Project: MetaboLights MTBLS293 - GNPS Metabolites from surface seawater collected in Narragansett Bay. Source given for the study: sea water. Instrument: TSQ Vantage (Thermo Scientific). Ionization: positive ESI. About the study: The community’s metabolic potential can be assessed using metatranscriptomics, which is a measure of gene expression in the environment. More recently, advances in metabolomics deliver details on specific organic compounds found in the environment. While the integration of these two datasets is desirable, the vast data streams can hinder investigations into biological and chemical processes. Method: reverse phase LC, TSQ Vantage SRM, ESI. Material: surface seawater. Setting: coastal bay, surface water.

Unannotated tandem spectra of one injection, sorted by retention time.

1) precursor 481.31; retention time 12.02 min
473.5373, 3; 472.7880, 100; 463.8660, 7; 463.0815, 17; 462.2136, 3; 459.2864, 3; 458.7504, 17; 450.4327, 7; 445.1944, 5; 434.9895, 4; 428.2083, 6; 367.0954, 3; 309.3720, 5; 230.0575, 3

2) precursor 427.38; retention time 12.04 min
408.9951, 17; 397.4035, 8; 390.7527, 10; 385.7625, 6; 381.0885, 12; 359.1383, 6; 342.9175, 5; 286.9868, 53; 270.9214, 7; 269.0411, 100; 229.9910, 6; 205.0225, 6; 191.1279, 9; 128.8481, 20

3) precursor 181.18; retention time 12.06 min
163.0216, 100; 159.8636, 9; 153.1083, 23; 148.9200, 6; 145.0319, 6; 141.1149, 3; 139.9147, 93; 139.0586, 17; 135.1288, 9; 125.0488, 3; 121.1610, 8; 99.0434, 3; 93.0060, 2; 82.9152, 2

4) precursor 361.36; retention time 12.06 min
352.0671, 2; 344.0963, 2; 343.1124, 14; 329.2258, 1; 325.3004, 4; 284.2137, 1; 276.2510, 100; 256.1899, 2; 233.2037, 3; 211.1187, 1; 140.0764, 44

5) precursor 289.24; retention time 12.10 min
272.0575, 16; 271.1351, 78; 260.0188, 5; 257.1623, 11; 253.2261, 6; 247.8148, 100; 243.7993, 22; 225.0998, 9; 187.0860, 9; 181.9512, 6; 179.0543, 8; 169.1038, 9; 145.0648, 18; 98.9751, 6

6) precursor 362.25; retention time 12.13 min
353.1959, 1; 345.0424, 3; 344.1223, 89; 326.9491, 3; 326.1546, 100; 321.2186, 2; 308.1831, 4; 277.2625, 12; 276.2095, 38; 266.9399, 6; 192.1658, 1; 141.0794, 1; 140.0451, 23

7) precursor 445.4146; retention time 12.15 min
437.1945, 7; 428.4398, 8; 427.0363, 9; 426.3321, 2; 415.3557, 3; 409.0070, 3; 385.3990, 3; 360.3908, 29; 306.7681, 3; 306.2193, 100; 288.2550, 6; 273.8586, 2; 238.1297, 10; 140.0036, 38

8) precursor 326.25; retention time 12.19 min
309.1543, 100; 308.1312, 35; 290.8801, 6; 290.2206, 6; 289.2252, 8; 280.1859, 5; 270.1786, 9; 269.1288, 21; 253.1158, 4; 241.0125, 3; 239.2621, 3; 222.0513, 3; 215.1331, 4; 186.1589, 4

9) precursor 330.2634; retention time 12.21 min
312.1444, 84; 294.1196, 100; 289.0581, 1; 282.1878, 13; 277.1085, 2; 276.2099, 55; 270.2859, 2; 264.1965, 32; 259.2870, 1; 246.1655, 2; 135.0288, 1; 134.0751, 1

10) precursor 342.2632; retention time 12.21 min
325.1355, 7; 324.1542, 51; 318.7379, 6; 314.3172, 10; 307.0275, 8; 305.9040, 4; 282.9968, 8; 282.1485, 9; 261.0753, 10; 204.0243, 13; 185.0352, 18; 166.9871, 4; 139.9876, 100; 123.0139, 51

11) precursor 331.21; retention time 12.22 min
313.1582, 96; 312.1566, 45; 295.2248, 100; 294.1892, 45; 283.1616, 11; 282.2300, 5; 278.2398, 2; 277.1448, 76; 276.2102, 18; 273.1179, 3; 265.1251, 25; 264.1826, 15; 135.0058, 3; 134.1592, 3

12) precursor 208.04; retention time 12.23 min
189.9652, 82; 172.1132, 19; 166.9854, 100; 165.9936, 17; 164.9804, 50; 151.9931, 33; 151.1499, 18; 148.9850, 85; 148.1688, 36; 147.0573, 28; 130.9869, 16; 126.1028, 13; 118.1422, 16; 107.1475, 14

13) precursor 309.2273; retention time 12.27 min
291.0883, 37; 277.0627, 4; 273.1839, 5; 267.7596, 6; 262.8058, 4; 255.2173, 4; 251.0174, 23; 248.3070, 7; 233.0036, 46; 232.2061, 5; 193.0959, 39; 174.9955, 97; 116.9137, 100; 115.0524, 12

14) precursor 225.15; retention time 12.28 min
207.0721, 100; 197.0946, 8; 193.1694, 5; 189.1374, 18; 183.9098, 16; 182.9847, 31; 179.0101, 8; 167.0979, 58; 165.0244, 23; 160.9558, 5; 148.9799, 22; 139.0575, 8; 122.9418, 12; 108.9995, 23

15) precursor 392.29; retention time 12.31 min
374.2550, 11; 356.8907, 3; 354.0377, 2; 351.0481, 4; 296.9506, 4; 280.0274, 28; 279.1234, 15; 269.0834, 2; 262.0834, 7; 211.0665, 1; 167.8393, 9; 166.8971, 23; 149.9792, 43; 148.9220, 100

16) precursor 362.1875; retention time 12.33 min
345.0963, 12; 263.0447, 19; 251.0667, 24; 250.0313, 19; 249.0338, 100; 248.0540, 34; 247.0629, 20; 227.0269, 21; 225.1171, 13; 222.9530, 24; 214.0618, 21; 213.0931, 42; 212.0465, 17; 211.0111, 17

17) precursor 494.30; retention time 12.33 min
485.2303, 22; 476.1545, 14; 472.0743, 21; 450.1429, 12; 441.1584, 14; 397.2676, 12; 353.1192, 13; 309.1084, 15; 286.8861, 18; 265.1754, 41; 243.0337, 70; 220.9471, 100; 199.0891, 34; 177.1614, 50

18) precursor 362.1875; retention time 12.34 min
345.1929, 13; 326.2240, 15; 298.1972, 13; 261.1678, 12; 249.0185, 51; 248.0315, 21; 246.9832, 100; 235.0414, 11; 227.0986, 23; 223.0638, 11; 221.0224, 26; 213.0448, 52; 212.0129, 14; 210.9662, 16

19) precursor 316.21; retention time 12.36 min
298.9095, 11; 297.9802, 7; 281.8169, 6; 280.9892, 100; 280.1124, 5; 274.7828, 5; 271.0946, 9; 263.1750, 83; 252.9725, 10; 245.2722, 52; 234.9938, 7; 227.2686, 15; 210.9682, 59; 170.9350, 29

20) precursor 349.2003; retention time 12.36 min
331.1218, 100; 317.0454, 4; 313.0235, 45; 303.1402, 3; 295.1901, 11; 290.7895, 3; 277.1319, 12; 260.8740, 7; 233.2187, 4; 223.1555, 4; 215.0601, 3; 205.1497, 4; 186.9158, 7; 133.0422, 3

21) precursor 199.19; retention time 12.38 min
182.1060, 4; 181.0926, 16; 171.1562, 4; 163.1737, 5; 157.9597, 100; 157.0143, 4; 121.9744, 4; 110.9411, 7; 108.0056, 4; 107.0084, 4; 98.0294, 3; 97.0678, 6; 93.9699, 4; 83.0084, 4

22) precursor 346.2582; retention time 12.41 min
329.1566, 2; 328.1908, 100; 311.1051, 8; 310.2379, 39; 294.2735, 5; 287.0364, 2; 276.2427, 5; 259.2306, 3; 207.2139, 2; 155.9170, 4; 154.1046, 4; 145.0531, 3; 138.1083, 5; 126.9241, 4

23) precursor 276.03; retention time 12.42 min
259.1661, 15; 258.0369, 11; 255.0658, 20; 240.0791, 4; 234.8694, 100; 230.1855, 10; 229.1403, 6; 216.0672, 16; 215.1619, 32; 197.1802, 15; 196.0976, 11; 188.0190, 5; 157.9772, 11; 134.0003, 5

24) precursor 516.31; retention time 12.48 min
502.2111, 21; 499.2940, 11; 498.2337, 15; 494.2610, 16; 472.2228, 71; 397.2525, 10; 371.0543, 16; 287.0258, 24; 265.0268, 83; 243.0183, 96; 238.9873, 14; 221.0187, 100; 198.9430, 89; 177.0713, 84

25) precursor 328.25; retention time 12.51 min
310.1292, 100; 293.1612, 7; 292.2280, 39; 280.1537, 2; 275.1865, 11; 274.1537, 8; 263.1935, 2; 262.1726, 7; 257.1660, 7; 179.0853, 2; 147.0158, 2; 144.0960, 3; 130.9964, 6; 119.1013, 3

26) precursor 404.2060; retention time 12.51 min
387.0286, 13; 386.0905, 100; 371.0050, 7; 368.4423, 7; 367.8917, 59; 358.2130, 26; 350.1425, 15; 340.0103, 19; 326.8537, 12; 315.1388, 9; 309.1740, 18; 293.9832, 8; 230.2601, 7; 219.9717, 17

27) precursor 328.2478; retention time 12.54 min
312.1089, 2; 311.2623, 100; 294.1462, 3; 293.2196, 39; 283.0960, 2; 276.1837, 10; 275.3266, 7; 273.1881, 2; 269.2066, 3; 263.1752, 5; 258.1915, 3; 145.0043, 3; 131.0046, 3; 120.1360, 2

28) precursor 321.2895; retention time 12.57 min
303.1284, 6; 289.0421, 1; 285.1734, 1; 279.7856, 1; 253.1658, 100; 251.1682, 18; 206.9824, 2; 197.1768, 6; 185.1073, 13; 183.1817, 3; 155.9015, 3; 129.0513, 6; 116.9855, 5; 99.8609, 1

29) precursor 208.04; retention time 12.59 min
199.1655, 2; 191.1005, 7; 190.0018, 5; 186.9937, 16; 184.7742, 22; 179.9206, 2; 176.0002, 3; 166.8173, 100; 164.1129, 3; 149.9489, 5; 149.1005, 17; 140.0869, 3; 130.9518, 1; 105.1085, 2

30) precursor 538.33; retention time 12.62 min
520.2618, 21; 516.0640, 41; 494.0673, 26; 415.3400, 17; 396.9512, 12; 371.2732, 15; 353.2620, 13; 309.0575, 52; 286.9693, 14; 265.0552, 27; 243.0898, 92; 221.0306, 100; 199.0308, 89; 176.9717, 40

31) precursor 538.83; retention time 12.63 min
516.2196, 80; 494.8631, 15; 493.9907, 23; 485.2336, 23; 463.1377, 17; 397.0439, 38; 352.9556, 18; 287.0882, 13; 265.0693, 62; 243.0026, 86; 220.9837, 100; 199.1536, 90; 177.0052, 81; 155.0843, 19

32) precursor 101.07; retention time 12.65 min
83.0300, 21; 79.8710, 1; 59.8673, 100; 58.8581, 46; 54.9979, 3

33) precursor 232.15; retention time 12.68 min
223.1232, 8; 214.9772, 4; 213.9984, 2; 203.2072, 2; 191.1138, 4; 187.0556, 28; 174.0752, 4; 170.0618, 35; 106.9494, 100; 88.8859, 13; 68.9478, 3

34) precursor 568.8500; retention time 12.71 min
560.7504, 18; 560.2443, 54; 546.9394, 42; 524.6486, 40; 523.1765, 16; 516.2725, 20; 485.0457, 21; 418.9586, 22; 397.0735, 29; 352.9262, 16; 295.7292, 21; 265.1171, 17; 243.0491, 38; 221.0490, 100

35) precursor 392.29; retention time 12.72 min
383.2240, 2; 374.1912, 8; 357.0934, 1; 349.2272, 2; 332.1462, 3; 329.1404, 3; 279.9509, 36; 279.0154, 25; 260.7456, 10; 168.0923, 14; 166.8225, 39; 149.9570, 41; 148.9178, 100; 141.1419, 2

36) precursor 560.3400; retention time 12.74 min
538.4907, 25; 516.3922, 24; 503.4249, 12; 484.9359, 21; 441.0762, 16; 419.0292, 32; 353.1413, 22; 309.2252, 38; 287.1450, 30; 265.0792, 48; 243.0045, 48; 221.1521, 100; 199.0916, 41; 177.0532, 77

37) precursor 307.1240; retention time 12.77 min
307.1208, 100; 289.9889, 2; 289.0499, 4; 278.0813, 2; 277.0754, 20; 275.1540, 3; 263.0919, 4; 262.1366, 4; 201.1131, 1; 197.0251, 2; 185.9323, 1; 185.0231, 25; 183.0126, 8; 90.9705, 1

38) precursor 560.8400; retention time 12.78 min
538.6110, 17; 538.0525, 21; 516.1273, 56; 494.3030, 16; 440.9001, 24; 428.2818, 12; 415.2620, 11; 353.1045, 24; 309.1085, 35; 265.0533, 44; 243.0078, 61; 221.0500, 100; 198.9451, 75; 177.0211, 60

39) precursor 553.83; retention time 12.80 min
545.1301, 74; 544.0934, 44; 536.0994, 100; 534.9324, 63; 507.5047, 58; 500.3685, 48; 426.6848, 33; 377.7319, 62; 353.1519, 42; 317.7468, 31; 309.0929, 59; 285.1276, 51; 237.1080, 33; 177.2092, 70

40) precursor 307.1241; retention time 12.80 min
278.1025, 19; 277.1102, 91; 275.0815, 8; 264.0511, 3; 263.1338, 13; 262.0455, 13; 197.0767, 6; 186.0423, 14; 184.9889, 100; 184.0490, 5; 182.9479, 33; 138.9453, 2; 90.9124, 3

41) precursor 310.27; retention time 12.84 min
292.9659, 7; 292.1745, 12; 268.8616, 2; 265.0050, 2; 264.1057, 1; 242.0916, 100; 240.1409, 87; 224.1348, 15; 186.0348, 14; 174.0987, 2; 172.0309, 7; 155.9875, 5; 154.0549, 8; 100.0390, 4

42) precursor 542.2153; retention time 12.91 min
532.7946, 2; 530.8996, 7; 524.1735, 100; 523.5518, 2; 506.1311, 2; 413.1054, 7; 395.1260, 12; 377.1194, 17

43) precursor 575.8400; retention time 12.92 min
567.2823, 59; 558.1192, 87; 546.5409, 82; 344.3878, 49; 323.2143, 50; 309.1288, 91; 302.8475, 100; 297.1832, 52; 280.7853, 75; 265.1191, 59; 240.8966, 55; 236.2534, 67; 234.9205, 52; 177.1914, 73

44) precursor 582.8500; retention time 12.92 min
573.2705, 11; 564.2352, 15; 560.3947, 34; 538.2784, 20; 529.1204, 23; 397.1605, 19; 355.2296, 12; 353.0242, 12; 309.1485, 43; 265.0067, 68; 242.9493, 69; 221.0729, 100; 199.1383, 70; 177.0701, 38

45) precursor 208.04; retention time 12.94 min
191.1474, 8; 190.1466, 14; 189.1620, 6; 184.8989, 12; 180.0986, 4; 166.9252, 100; 165.1052, 12; 163.0634, 8; 152.0543, 6; 149.0838, 11; 148.0613, 9; 125.9260, 4; 124.0891, 12; 94.0600, 13

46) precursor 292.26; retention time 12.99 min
275.2483, 2; 274.0157, 2; 250.7662, 4; 236.0247, 1; 224.1669, 100; 222.1068, 37; 206.0804, 2; 168.0431, 14; 156.1690, 12; 154.0433, 4; 152.1952, 2; 137.9884, 8; 99.9434, 7; 88.0971, 1

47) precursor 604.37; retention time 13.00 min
588.1174, 32; 586.1187, 43; 582.2981, 91; 560.2612, 61; 550.5941, 31; 494.2849, 34; 440.8651, 29; 330.7873, 44; 287.2019, 37; 265.0762, 63; 243.1084, 43; 221.0968, 100; 199.0943, 51; 177.0338, 47

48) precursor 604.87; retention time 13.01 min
587.2061, 20; 560.0917, 28; 529.7016, 22; 443.4373, 19; 441.1472, 18; 397.0872, 32; 309.0618, 28; 286.8096, 18; 264.9023, 46; 243.2894, 35; 242.7526, 25; 220.9637, 100; 199.0596, 82; 176.9641, 50

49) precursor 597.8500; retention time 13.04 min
588.9752, 40; 579.1251, 100; 575.4875, 38; 554.6818, 54; 551.0017, 25; 536.7972, 29; 536.0924, 33; 534.5053, 33; 531.5592, 30; 523.0538, 42; 323.0250, 27; 251.2836, 84; 220.9252, 97; 176.9095, 45

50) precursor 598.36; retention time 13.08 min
588.8519, 70; 580.7045, 53; 580.0712, 34; 553.7910, 100; 520.3420, 35; 500.7546, 33; 404.9408, 35; 398.1093, 27; 353.3346, 86; 341.1003, 30; 323.1887, 44; 302.3200, 42; 251.0476, 41; 221.2043, 48

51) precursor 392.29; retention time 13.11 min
382.9978, 5; 375.3492, 3; 374.0764, 8; 357.2581, 3; 328.9700, 5; 284.9518, 3; 279.9582, 28; 278.9110, 11; 263.1791, 3; 245.9300, 3; 167.9890, 14; 166.9919, 19; 149.9027, 46; 148.9075, 100

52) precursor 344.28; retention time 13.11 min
326.2068, 100; 312.1034, 2; 308.1985, 10; 303.1302, 1; 298.1718, 1; 296.7659, 1; 295.1278, 1; 294.1439, 23; 291.1411, 1; 290.3185, 2; 278.0818, 2; 276.1871, 4; 273.1615, 1; 259.0237, 2

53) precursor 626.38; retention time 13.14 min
608.1409, 47; 604.1008, 35; 507.0915, 40; 506.2158, 69; 443.1368, 58; 441.1060, 50; 409.1318, 35; 404.2265, 88; 395.1703, 33; 327.3425, 73; 309.0454, 100; 266.9941, 35; 265.1011, 57; 221.2570, 62

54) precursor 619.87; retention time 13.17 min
603.1419, 62; 600.6180, 58; 583.0842, 50; 575.6972, 66; 567.0808, 50; 559.8124, 100; 544.4095, 52; 543.5786, 37; 490.4291, 52; 444.8248, 37; 322.8579, 58; 235.1217, 82; 221.0520, 60; 199.2555, 37

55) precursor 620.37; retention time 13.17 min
611.1652, 40; 603.1880, 57; 602.2260, 44; 576.2045, 56; 575.6359, 100; 536.8502, 36; 448.5487, 45; 367.2309, 46; 322.9959, 50; 283.1889, 56; 273.7479, 38; 242.9080, 44; 221.8545, 35; 199.0907, 50

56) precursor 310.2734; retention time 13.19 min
292.3011, 7; 269.0361, 3; 264.9417, 1; 242.1631, 100; 241.2375, 2; 240.1617, 83; 224.1213, 15; 222.0853, 3; 186.1352, 17; 174.0119, 5; 172.0382, 5; 156.0867, 3; 154.0449, 6; 99.8848, 6

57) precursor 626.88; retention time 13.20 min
593.9881, 28; 582.4437, 30; 573.0130, 40; 560.0070, 16; 551.5146, 33; 516.1702, 16; 419.1462, 16; 416.3316, 42; 353.0589, 31; 265.0935, 78; 242.9884, 59; 221.1835, 100; 213.1319, 22; 199.0597, 33

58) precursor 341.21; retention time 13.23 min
323.1172, 70; 313.1997, 100; 295.1943, 61; 285.1566, 35; 277.1500, 19; 267.0738, 24; 257.0630, 28; 221.1146, 46; 203.0351, 36; 189.2176, 21; 179.1224, 23; 161.0291, 69; 157.1339, 22; 133.0170, 29

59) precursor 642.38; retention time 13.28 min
624.7618, 78; 624.2545, 100; 578.5150, 32; 553.8655, 68; 515.0334, 48; 485.2914, 43; 478.4797, 66; 390.2193, 33; 384.1783, 36; 368.1443, 38; 339.1067, 61; 316.6927, 81; 295.3199, 72; 282.1337, 60

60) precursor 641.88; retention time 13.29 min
623.3495, 25; 618.7888, 62; 612.4342, 100; 590.8176, 39; 537.7949, 25; 536.4009, 47; 533.9411, 83; 469.0794, 27; 410.9751, 36; 356.1656, 43; 326.2363, 25; 323.1726, 37; 296.0662, 40; 243.2973, 24
